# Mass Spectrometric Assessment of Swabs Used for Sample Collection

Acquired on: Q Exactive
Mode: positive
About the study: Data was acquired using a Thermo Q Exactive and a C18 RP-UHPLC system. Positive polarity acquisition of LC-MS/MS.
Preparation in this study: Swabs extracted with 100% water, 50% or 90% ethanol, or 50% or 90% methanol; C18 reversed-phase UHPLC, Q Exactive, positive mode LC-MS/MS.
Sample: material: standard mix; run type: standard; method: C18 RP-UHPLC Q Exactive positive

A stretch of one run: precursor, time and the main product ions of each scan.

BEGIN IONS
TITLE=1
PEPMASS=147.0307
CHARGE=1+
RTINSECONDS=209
124.0149 999
123.9643 386
97.0077 199
142.0257 186
122.0189 144
84.9596 131
88.9525 110
100.1118 76
123.0227 61
118.0652 39
64.9275 34
106.9630 29
120.9808 24
147.0320 24
64.9550 22
102.9702 21
93.9836 21
86.0965 21
END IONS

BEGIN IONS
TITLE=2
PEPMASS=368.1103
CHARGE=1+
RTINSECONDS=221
368.1104 999
350.0999 473
351.1036 46
END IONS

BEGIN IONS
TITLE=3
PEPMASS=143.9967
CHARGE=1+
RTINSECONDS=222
79.0180 999
88.0232 729
84.9598 585
122.0192 320
102.9702 156
56.9652 149
70.0128 120
120.9808 81
120.0236 69
121.9661 60
97.0075 42
97.0285 42
81.0143 22
90.0196 22
END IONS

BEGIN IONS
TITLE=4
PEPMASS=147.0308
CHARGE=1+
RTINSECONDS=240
124.0149 999
123.9643 454
122.0194 156
142.0256 141
97.0076 129
92.0180 117
64.9275 89
84.9597 85
88.9527 73
100.1121 44
83.0129 32
118.0650 27
120.0235 25
147.0312 23
123.0225 22
105.9539 21
64.9549 20
END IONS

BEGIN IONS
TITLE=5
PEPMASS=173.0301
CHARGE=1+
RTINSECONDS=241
150.0142 999
122.0192 651
149.9404 213
132.0036 179
148.9771 161
99.0031 111
90.9032 69
130.9663 69
131.9297 68
125.9612 44
107.9502 31
109.0650 29
155.0700 23
END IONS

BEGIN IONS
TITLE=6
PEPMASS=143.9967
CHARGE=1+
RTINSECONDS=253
79.0180 999
88.0231 803
84.9597 331
122.0191 234
56.9652 155
70.0128 114
102.9702 98
121.9660 60
120.9807 52
120.0236 42
97.0283 40
97.0076 29
81.0143 26
90.0195 25
END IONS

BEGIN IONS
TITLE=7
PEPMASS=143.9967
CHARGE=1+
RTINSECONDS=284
79.0180 999
88.0232 698
84.9598 158
122.0192 130
56.9652 128
70.0128 121
121.9662 56
102.9702 35
97.0284 32
81.0144 28
120.9808 23
END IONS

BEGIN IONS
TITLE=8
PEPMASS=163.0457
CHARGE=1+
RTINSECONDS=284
140.0297 999
139.9820 941
163.0459 493
116.9661 417
84.9598 274
80.9451 149
100.0242 107
102.9701 80
140.9823 78
138.0342 76
118.0349 68
122.0191 39
98.9551 37
122.0711 24
120.9806 23
113.9634 21
END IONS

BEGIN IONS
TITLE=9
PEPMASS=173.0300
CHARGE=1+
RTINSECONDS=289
150.0142 999
122.0192 626
149.9404 218
132.0035 151
148.9771 110
99.0032 103
90.9032 88
131.9299 58
130.9666 38
109.0647 29
125.9611 25
173.0300 25
END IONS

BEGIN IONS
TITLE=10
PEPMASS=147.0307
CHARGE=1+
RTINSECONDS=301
124.0149 999
123.9643 926
83.0130 167
142.0260 165
64.9277 162
122.0191 116
97.0076 100
92.0181 99
84.9595 46
105.9536 42
123.0226 32
147.0311 28
118.0648 27
100.1124 24
88.9525 22
125.0183 21
END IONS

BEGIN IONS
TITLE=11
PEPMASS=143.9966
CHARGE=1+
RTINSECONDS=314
79.0180 999
88.0231 700
84.9597 120
56.9652 118
70.0128 107
122.0191 103
121.9660 69
97.0284 31
102.9702 30
81.0144 26
END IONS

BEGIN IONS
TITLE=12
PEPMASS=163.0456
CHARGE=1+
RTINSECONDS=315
140.0298 999
139.9821 652
163.0459 493
116.9660 376
84.9597 214
100.0242 148
138.0341 93
80.9451 51
118.0349 44
102.9701 36
122.0191 30
123.0793 28
121.0760 24
END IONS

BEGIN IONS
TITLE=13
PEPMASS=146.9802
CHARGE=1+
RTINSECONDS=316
123.9644 999
124.0149 874
64.9276 205
142.0258 139
122.0194 121
83.0130 107
105.9539 92
97.0077 79
92.0182 78
146.9804 42
102.9894 40
100.1120 40
123.0226 31
64.9549 26
84.9601 26
111.9944 25
125.0188 20
122.9700 20
END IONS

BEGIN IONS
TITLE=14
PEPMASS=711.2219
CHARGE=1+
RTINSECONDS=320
398.0909 999
416.1014 385
316.0851 136
399.0941 81
334.0955 44
370.0604 40
417.1023 24
346.0948 24
439.1184 20
END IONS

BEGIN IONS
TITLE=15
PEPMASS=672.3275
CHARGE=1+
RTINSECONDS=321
268.0961 999
286.1070 690
314.1378 689
287.1103 69
268.0676 39
269.0990 37
315.1400 23
END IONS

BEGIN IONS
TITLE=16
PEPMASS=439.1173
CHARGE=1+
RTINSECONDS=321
398.0911 999
416.1018 400
316.0853 361
334.0958 143
399.0943 104
370.0590 77
298.0741 59
328.0854 57
388.0705 42
317.0891 25
346.0961 25
360.0767 24
END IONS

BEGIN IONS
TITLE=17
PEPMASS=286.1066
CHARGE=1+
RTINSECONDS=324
268.0962 999
286.1073 648
240.9095 554
222.8997 226
84.9598 70
269.1026 55
76.9738 33
END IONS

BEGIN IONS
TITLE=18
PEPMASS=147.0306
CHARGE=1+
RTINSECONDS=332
123.9644 999
124.0149 676
64.9277 209
92.0180 99
83.0130 97
142.0255 96
105.9536 88
122.0192 85
84.9599 55
147.0311 34
100.1120 33
97.0076 32
102.9896 31
111.9945 26
64.9550 21
END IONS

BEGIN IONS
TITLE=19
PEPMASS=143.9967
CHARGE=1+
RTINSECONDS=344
79.0180 999
88.0232 678
56.9652 143
70.0128 122
121.9661 100
84.9597 78
122.0192 71
97.0284 35
102.9701 23
END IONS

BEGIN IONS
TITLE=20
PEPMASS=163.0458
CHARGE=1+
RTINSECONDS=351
140.0298 999
139.9819 583
163.0459 547
100.0244 187
116.9661 180
84.9598 139
80.9452 67
113.9636 57
138.0340 54
123.0796 41
118.0352 32
122.0717 30
138.9846 28
131.9743 27
102.9696 26
END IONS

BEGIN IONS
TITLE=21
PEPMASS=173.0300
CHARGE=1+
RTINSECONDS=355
150.0141 999
122.0191 639
149.9404 268
132.0034 158
99.0033 101
90.9032 99
131.9294 74
148.9770 57
173.0299 31
167.9507 27
125.9609 25
END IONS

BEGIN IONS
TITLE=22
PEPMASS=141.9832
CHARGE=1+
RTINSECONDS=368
79.0180 999
88.0231 722
70.0128 118
56.9652 93
97.0284 38
112.0869 33
118.9673 30
END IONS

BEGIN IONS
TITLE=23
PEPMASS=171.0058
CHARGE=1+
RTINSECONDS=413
150.0142 999
149.9404 698
122.0192 673
90.9033 276
132.0036 169
131.9299 158
99.0032 121
148.9773 94
167.9512 34
108.9141 24
148.9436 24
155.0706 23
127.0750 23
150.9406 22
155.9759 20
END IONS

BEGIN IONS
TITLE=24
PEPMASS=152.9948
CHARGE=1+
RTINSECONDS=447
88.0042 999
89.0019 773
97.0095 718
98.0072 573
115.9640 284
100.0141 242
111.0201 213
112.0178 200
117.9594 181
101.0111 177
133.9745 175
135.9701 126
138.9799 93
140.9754 83
116.9723 52
78.9988 51
109.0194 51
79.9966 43
END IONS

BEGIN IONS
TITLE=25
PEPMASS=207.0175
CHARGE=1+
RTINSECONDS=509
115.9641 999
133.9747 449
184.0016 131
84.9598 90
156.9908 78
165.9910 73
165.1136 71
116.9724 64
143.9968 44
148.0868 21
END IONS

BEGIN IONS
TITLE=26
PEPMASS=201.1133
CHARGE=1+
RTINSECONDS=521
201.1142 999
131.9742 386
117.9593 324
149.9847 306
177.9563 250
177.9796 142
155.9747 137
159.9685 125
115.9791 87
159.0929 84
160.0862 80
114.9562 78
135.9700 65
80.0812 55
END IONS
